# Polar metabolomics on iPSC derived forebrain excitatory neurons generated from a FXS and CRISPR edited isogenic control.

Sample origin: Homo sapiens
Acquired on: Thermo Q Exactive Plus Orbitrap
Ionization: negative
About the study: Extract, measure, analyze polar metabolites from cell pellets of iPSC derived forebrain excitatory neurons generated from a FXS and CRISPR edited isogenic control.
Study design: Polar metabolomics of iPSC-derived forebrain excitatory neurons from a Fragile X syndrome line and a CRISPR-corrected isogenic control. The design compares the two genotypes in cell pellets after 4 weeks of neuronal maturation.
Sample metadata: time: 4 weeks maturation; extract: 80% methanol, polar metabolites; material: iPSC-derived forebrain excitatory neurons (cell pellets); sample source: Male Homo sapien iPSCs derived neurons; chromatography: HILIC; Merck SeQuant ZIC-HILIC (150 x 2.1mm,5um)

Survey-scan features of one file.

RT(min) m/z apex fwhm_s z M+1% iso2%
2.12 313.202 5.0e4 10 - - -
2.12 552.113 1.7e5 10 1 28 -
2.12 233.561 1.6e5 6 - - -
2.12 468.448 1.5e5 10 - - -
2.12 235.134 1.0e5 10 - - -
2.12 267.124 7.0e4 26 - - -
2.12 299.186 6.6e4 15 - - -
2.12 679.217 5.9e4 11 - - -
2.12 367.064 5.7e4 7 - - -
2.12 480.308 5.0e4 11 - - -
2.14 181.054 1.3e5 7 - - -
2.14 303.233 9.5e4 21 - - -
2.14 163.112 9.0e4 24 - - -
2.14 236.078 6.8e4 9 - - -
2.14 476.278 6.6e4 10 - - -
2.14 297.134 6.4e4 21 - - -
2.14 327.145 4.8e4 16 - - -
2.14 245.139 4.2e4 6 - - -
2.14 499.110 1.5e5 6 - - -
2.14 467.797 1.3e5 5 - - -
2.14 469.160 1.1e5 9 - - -
2.14 225.113 6.7e4 18 - - -
2.14 604.326 6.2e4 9 - - -
2.14 265.121 4.7e4 17 - - -
2.14 359.208 4.4e4 11 - - -
2.14 287.186 3.7e4 10 - - -
2.16 107.037 2.0e5 14 - - -
2.16 568.055 1.8e5 14 - - -
2.16 225.149 1.4e5 17 - - -
2.16 273.134 1.3e5 11 - - -
2.16 165.091 1.3e5 43 - - -
2.16 209.094 1.1e5 6 - - -
2.16 180.077 9.3e4 11 - - -
2.16 137.071 7.9e4 19 - - -
2.16 108.044 7.6e4 7 - - -
2.16 220.084 6.7e4 16 - - -
2.16 249.032 6.5e4 7 - - -
2.16 234.099 6.2e4 6 - - -
2.16 71.012 5.5e4 6 - - -
2.16 281.116 5.4e4 4 - - -
2.16 250.085 4.5e4 6 - - -
2.17 237.113 8.2e4 13 - - -
2.17 450.264 7.5e4 10 - - -
2.17 468.016 6.0e4 4 - - -
2.17 271.155 5.4e4 27 - - -
2.17 281.151 4.8e4 50 - - -
2.17 277.184 3.9e4 13 - - -
2.17 371.172 3.6e4 6 - - -
2.17 301.202 3.2e4 10 - - -
2.19 580.327 1.3e5 11 1 31 -
2.19 155.107 1.3e5 11 - - -
2.19 584.357 1.0e5 11 - - -
2.19 209.082 8.5e4 10 - - -
2.19 243.160 5.8e4 11 - - -
2.19 287.223 5.5e4 10 - - -
2.19 255.066 5.0e4 6 - - -
2.19 311.114 4.3e4 19 - - -
2.19 287.150 3.3e4 19 - - -
2.19 468.225 5.7e4 5 - - -
2.19 454.114 4.8e4 7 - - -
2.19 437.267 3.7e4 7 - - -
2.19 270.026 3.5e4 6 - - -
2.21 213.149 1.9e5 13 - - -
2.21 155.070 1.9e5 13 - - -
2.21 221.094 1.8e5 8 - - -
2.21 229.144 9.6e4 8 - - -
2.21 113.060 9.0e4 27 - - -
2.21 152.001 8.8e4 23 - - -
2.21 270.208 4.8e4 6 - - -
2.21 253.108 4.5e4 13 - - -
2.21 317.197 4.3e4 6 - - -
2.22 557.330 5.0e4 9 - - -
2.22 482.254 4.5e4 13 - - -
2.22 281.103 4.4e4 19 - - -
2.23 177.091 2.2e5 11 - - -
2.23 199.133 2.1e5 17 - - -
2.23 227.092 1.8e5 13 - - -
2.23 165.040 1.6e5 16 - - -
2.23 205.092 8.5e4 16 - - -
2.23 220.101 8.0e4 6 - - -
2.23 271.119 7.9e4 29 - - -
2.23 846.587 7.5e4 16 - - -
2.23 207.139 5.9e4 7 - - -
2.23 317.160 5.0e4 11 - - -
2.24 223.110 2.0e5 8 - - -
2.24 241.108 1.3e5 18 - - -
2.24 409.237 6.7e4 14 1 21 -
2.24 433.235 4.2e4 7 - - -
2.24 644.503 3.1e4 13 - - -
2.26 193.086 1.9e5 16 - - -
2.26 556.326 1.5e5 11 - - -
2.26 134.894 1.1e5 14 - - -
2.26 99.044 1.0e5 26 - - -
2.26 213.015 9.7e4 9 - - -
2.26 177.055 8.2e4 10 - - -
2.26 182.963 7.3e4 13 - - -
2.26 141.091 6.2e4 24 - - -
2.26 329.234 4.8e4 14 - - -
2.26 164.065 4.4e4 9 - - -
2.26 223.028 3.8e4 7 - - -
2.26 221.118 3.6e4 7 - - -
2.26 554.310 3.1e4 4 - - -
2.28 211.097 1.0e5 22 - - -
2.28 129.018 1.0e5 17 - - -
2.28 192.066 6.3e4 11 - - -
2.28 273.098 5.9e4 10 - - -
2.28 256.192 3.3e4 4 - - -
2.28 243.160 3.2e4 6 - - -
2.29 301.145 2.0e5 10 1 22 -
2.31 234.113 1.8e5 6 - - -
2.31 227.129 9.5e4 23 - - -
2.31 215.165 7.1e4 11 - - -
2.31 127.075 6.0e4 23 - - -
2.31 137.940 4.0e4 9 - - -
2.31 126.055 4.0e4 7 - - -
2.31 312.172 3.9e4 19 - - -
2.31 267.088 3.6e4 13 - - -
2.31 343.132 6.2e4 9 1 22 -
2.33 251.093 9.9e4 7 - - -
2.33 259.119 7.2e4 19 - - -
2.33 223.097 4.8e4 17 - - -
2.33 170.072 4.6e4 6 - - -
2.33 297.098 3.8e4 16 - - -
2.33 243.124 8.0e4 15 - - -
2.33 259.155 4.1e4 11 - - -
2.33 440.098 4.1e4 9 - - -
2.35 221.104 5.3e4 10 - - -
2.35 167.070 4.3e4 6 - - -
2.36 343.213 3.7e4 13 - - -
2.38 201.113 1.0e5 17 - - -
2.38 151.039 8.4e4 27 - - -
2.38 267.901 6.5e4 6 - - -
2.38 255.088 5.6e4 16 - - -
2.38 227.048 5.3e4 6 - - -
2.38 115.003 4.8e4 16 - - -
2.38 431.135 4.5e4 14 - - -
2.38 420.178 4.1e4 9 - - -
2.38 341.281 3.2e4 7 - - -
2.38 399.108 1.4e5 6 1 22 -
2.38 269.898 6.0e4 6 - - -
2.38 257.103 5.2e4 22 - - -
2.40 129.091 2.2e5 20 - - -
2.40 229.108 1.6e5 9 - - -
2.40 177.041 1.1e5 27 - - -
2.40 122.975 1.1e5 19 - - -
2.40 185.037 1.1e5 9 - - -
2.40 135.970 9.0e4 20 - - -
2.40 84.019 9.0e4 10 - - -
2.40 170.996 8.3e4 17 - - -
2.40 106.044 8.1e4 16 - - -
2.40 106.048 7.6e4 14 - - -
2.40 213.113 7.4e4 6 - - -
2.40 199.050 7.3e4 7 - - -
2.40 141.066 7.2e4 17 - - -
2.40 136.014 6.6e4 12 - - -
2.40 178.073 5.6e4 12 - - -
2.40 124.014 5.4e4 6 - - -
2.40 269.103 5.3e4 17 - - -
2.40 174.086 4.7e4 6 - - -
2.40 239.093 4.4e4 9 - - -
2.40 155.045 3.8e4 7 - - -
2.40 217.084 3.6e4 6 - - -
2.40 315.145 3.2e4 17 - - -
2.40 229.941 3.2e4 7 - - -
2.43 163.075 2.1e5 19 - - -
2.43 117.020 1.8e5 19 - - -
2.43 185.027 1.8e5 7 - - -
2.43 185.117 1.1e5 17 - - -
2.43 97.003 1.1e5 19 - - -
2.43 100.998 9.4e4 20 - - -
2.43 106.036 8.3e4 12 - - -
2.43 165.018 8.3e4 16 - - -
2.43 123.030 7.9e4 27 - - -
2.43 187.073 7.6e4 17 - - -
2.43 190.062 6.9e4 6 - - -
2.43 243.087 6.2e4 17 - - -
2.43 126.030 5.7e4 13 - - -
2.43 107.060 5.6e4 9 - - -
2.43 137.054 5.4e4 9 - - -
2.43 215.105 4.4e4 7 - - -
2.43 299.223 3.3e4 7 - - -
2.43 245.139 5.1e4 12 - - -
2.45 228.160 2.3e5 6 - - -
2.45 195.066 1.4e5 9 - - -
2.45 447.130 1.3e5 8 1 28 -
2.45 181.086 1.2e5 9 - - -
2.45 301.121 7.2e4 10 - - -
2.45 175.097 6.2e4 10 - - -
2.45 183.102 5.9e4 20 - - -
2.45 231.088 5.7e4 13 - - -
2.45 167.070 5.4e4 7 - - -
2.45 148.070 4.4e4 6 - - -
2.45 225.077 4.0e4 16 - - -
2.45 277.129 3.3e4 6 - - -
2.45 285.126 2.3e5 6 1 20 -
2.45 431.229 4.1e4 7 - - -
2.47 149.060 2.2e5 7 - - -
2.47 199.097 1.4e5 11 - - -
2.47 151.075 1.3e5 9 - - -
2.47 187.098 1.1e5 32 - - -
2.47 231.124 1.1e5 6 - - -
2.47 154.086 8.2e4 24 - - -
2.47 149.082 8.1e4 22 - - -
2.47 145.086 7.7e4 6 - - -
2.47 189.089 6.6e4 12 - - -
2.47 153.091 6.6e4 20 - - -
2.47 197.058 5.6e4 23 - - -
2.47 257.079 4.8e4 7 - - -
2.47 315.181 4.7e4 7 - - -
2.47 206.068 4.6e4 6 - - -
2.47 149.071 4.4e4 16 - - -
2.47 273.125 4.2e4 4 - - -
2.47 300.182 3.8e4 3 - - -
2.47 271.192 3.6e4 6 - - -
2.50 556.234 1.7e5 6 1 28 -
2.50 157.086 1.6e5 19 - - -
2.50 173.117 7.6e4 17 - - -
2.50 261.135 7.1e4 6 - - -
2.50 309.102 6.6e4 4 - - -
2.50 379.140 6.5e4 7 - - -
2.50 199.006 6.0e4 9 - - -
2.50 88.039 5.7e4 19 - - -
2.50 116.034 5.5e4 22 - - -
2.50 522.192 3.2e4 6 - - -
2.50 486.140 1.5e5 6 1 21 -
2.50 524.208 6.4e4 4 1 26 -
2.50 554.219 5.3e4 6 1 40 -
2.52 163.039 2.0e5 17 - - -
2.52 326.795 1.9e5 10 - - -
2.52 162.900 1.3e5 6 - - -
2.52 143.070 1.1e5 81 - - -
2.52 242.566 9.4e4 4 - - -
2.52 115.039 7.5e4 26 - - -
2.52 96.968 5.5e4 6 - - -
2.52 279.112 4.7e4 4 - - -
2.52 233.068 4.2e4 4 - - -
2.52 319.142 3.5e4 4 - - -
2.52 220.101 3.3e4 4 - - -
2.55 322.801 1.2e5 9 - - -
2.55 118.944 1.2e5 9 - - -
2.55 162.886 8.8e4 14 - - -
2.55 97.162 5.3e4 6 - - -
2.55 111.044 5.0e4 10 - - -
2.55 120.943 4.8e4 6 - - -
2.55 237.077 4.3e4 10 - - -
2.55 271.923 3.6e4 4 - - -
2.55 542.218 3.3e4 11 1 39 -
2.57 94.924 1.9e5 10 - - -
2.57 299.114 1.1e5 13 - - -
2.57 324.798 2.0e5 10 - - -
2.59 118.862 1.2e5 11 - - -
2.59 118.945 1.1e5 10 - - -
2.59 179.093 5.2e4 16 - - -
2.59 225.897 4.4e4 6 - - -
2.59 238.092 4.0e4 4 - - -
2.59 224.013 3.2e4 6 - - -
2.59 242.116 3.2e4 4 - - -
2.62 162.900 1.4e5 9 - - -
2.62 328.793 8.8e4 7 - - -
2.62 160.903 8.7e4 9 - - -
2.62 220.852 5.1e4 4 - - -
2.62 240.108 3.6e4 4 - - -
2.62 237.992 3.2e4 7 - - -
2.64 118.915 1.2e5 6 - - -
2.64 116.918 1.1e5 7 - - -
2.64 116.893 1.1e5 6 - - -
2.64 118.890 1.1e5 10 - - -
2.64 100.984 8.2e4 63 - - -
2.64 96.968 7.4e4 9 - - -
2.64 112.050 7.1e4 58 - - -
2.64 192.077 6.5e4 30 - - -
2.64 188.082 6.3e4 10 - - -
2.64 199.081 5.9e4 29 - - -
2.64 273.111 4.8e4 30 - - -
2.64 175.098 4.6e4 9 - - -
2.67 151.061 2.0e5 87 - - -
2.67 143.035 1.8e5 42 - - -
2.67 176.082 1.7e5 166 - - -
2.67 179.011 1.6e5 9 - - -
2.67 137.046 1.6e5 29 - - -
2.67 167.057 1.5e5 52 - - -
2.67 240.089 1.5e5 10 - - -
2.67 180.077 1.3e5 16 - - -
2.67 197.083 1.3e5 112 - - -
2.67 203.057 1.2e5 178 - - -
2.67 122.071 1.2e5 148 - - -
2.67 218.068 1.2e5 33 - - -
2.67 190.062 1.1e5 9 - - -
2.67 207.088 1.1e5 19 - - -
2.67 219.088 1.1e5 39 - - -
2.67 153.041 1.1e5 19 - - -
2.67 178.073 1.1e5 59 - - -
2.67 118.004 1.1e5 53 - - -
2.67 146.046 1.1e5 38 - - -
2.67 160.070 1.0e5 39 - - -
2.67 80.915 1.0e5 9 - - -
2.67 222.078 1.0e5 4 - - -
2.67 220.084 9.7e4 8 - - -
2.67 164.065 9.6e4 35 - - -
2.67 214.109 9.5e4 55 - - -
2.67 141.066 9.0e4 39 - - -
2.67 168.041 8.9e4 21 - - -
2.67 96.044 8.7e4 6 - - -
2.67 123.030 8.6e4 39 - - -
2.67 108.044 8.4e4 186 - - -
2.67 168.077 8.1e4 24 - - -
2.67 186.067 7.8e4 30 - - -
2.67 126.030 7.3e4 36 - - -
2.67 180.041 7.3e4 11 - - -
2.67 182.056 7.3e4 6 - - -
2.67 186.041 7.2e4 9 - - -
2.67 215.105 7.0e4 6 - - -
2.67 107.060 6.8e4 12 - - -
2.67 73.016 6.6e4 19 - - -
2.67 271.095 6.5e4 16 - - -
2.67 93.027 6.3e4 25 - - -
2.67 233.104 6.2e4 7 - - -
2.67 92.013 6.1e4 7 - - -
2.67 254.105 5.9e4 33 - - -
2.67 116.913 5.6e4 9 - - -
2.67 256.121 5.6e4 6 - - -
2.67 152.082 5.4e4 7 - - -
2.67 279.100 5.3e4 4 - - -
2.67 160.087 4.8e4 9 - - -
2.67 290.116 4.5e4 4 - - -
2.67 265.084 4.4e4 4 - - -
2.67 128.071 4.3e4 6 - - -
2.67 258.111 4.1e4 4 - - -
2.67 283.095 4.1e4 6 - - -
2.67 247.095 4.1e4 4 - - -
2.67 279.112 4.1e4 4 - - -
2.67 224.069 3.9e4 6 - - -
2.69 78.917 1.2e5 9 - - -
2.69 141.030 6.8e4 33 - - -
2.69 134.894 6.5e4 6 - - -
2.69 113.023 4.3e4 9 - - -
2.69 400.093 9.0e4 48 1 12 -
2.71 134.006 1.5e5 19 - - -
2.71 72.008 5.2e4 40 - - -
2.71 336.132 4.5e4 26 - - -
2.71 221.068 4.1e4 9 - - -
2.74 144.945 6.2e4 10 - - -
2.74 135.049 6.2e4 9 - - -
2.74 90.970 5.2e4 17 - - -
2.74 78.958 4.1e4 6 - - -
2.74 265.011 3.9e4 9 - - -
2.74 371.060 5.0e4 16 1 21 -
2.76 146.965 5.0e4 9 - - -
2.76 166.050 5.0e4 9 - - -
2.76 131.070 4.7e4 17 - - -
2.76 106.971 4.6e4 9 - - -
2.76 95.979 3.6e4 7 - - -
2.76 167.107 3.5e4 7 - - -
2.78 104.974 1.2e5 13 - - -
2.78 205.092 8.3e4 39 - - -
2.78 211.097 6.2e4 38 - - -
2.78 162.041 4.2e4 28 - - -
2.81 127.075 5.2e4 24 - - -
2.81 130.929 3.4e4 6 - - -
2.83 399.127 1.2e5 16 1 13 -
2.83 181.991 7.0e4 10 - - -
2.83 110.071 5.0e4 6 - - -
2.84 245.103 4.3e4 23 - - -
2.86 117.045 9.0e4 65 - - -
2.86 214.092 4.3e4 6 - - -
2.86 185.070 4.0e4 6 - - -
2.86 141.091 3.9e4 10 - - -
2.86 372.108 3.4e4 17 - - -
2.86 293.127 3.2e4 17 - - -
2.88 227.104 1.3e5 35 1 4 -
2.88 115.014 1.0e5 36 - - -
2.88 215.057 7.5e4 23 - - -
2.88 238.085 7.1e4 19 - - -
2.88 92.013 7.1e4 26 - - -
2.88 188.082 7.1e4 12 - - -
2.88 227.068 6.9e4 22 - - -
2.88 129.045 6.6e4 9 - - -
2.88 186.041 6.4e4 23 - - -
2.88 149.071 6.3e4 28 - - -
2.88 174.030 6.2e4 19 - - -
2.88 234.099 5.8e4 19 - - -
2.88 145.059 5.4e4 12 - - -
2.88 263.105 5.2e4 12 - - -
2.88 179.093 4.9e4 15 - - -
2.88 71.012 4.5e4 26 - - -
2.88 107.031 4.3e4 9 - - -
2.88 232.120 3.9e4 7 - - -
2.88 154.025 3.7e4 6 - - -
2.88 260.115 3.5e4 4 - - -
2.91 115.039 1.2e5 36 - - -
2.91 139.006 6.8e4 16 - - -
2.91 116.034 6.1e4 35 - - -
2.91 220.101 4.1e4 4 - - -
2.91 136.998 3.3e4 6 - - -
2.93 107.038 1.2e5 6 - - -
2.93 106.980 1.2e5 98 - - -
2.93 129.018 9.9e4 35 - - -
2.93 151.070 5.8e4 15 - - -
2.93 233.940 3.9e4 12 - - -
2.95 109.051 5.2e4 12 - - -
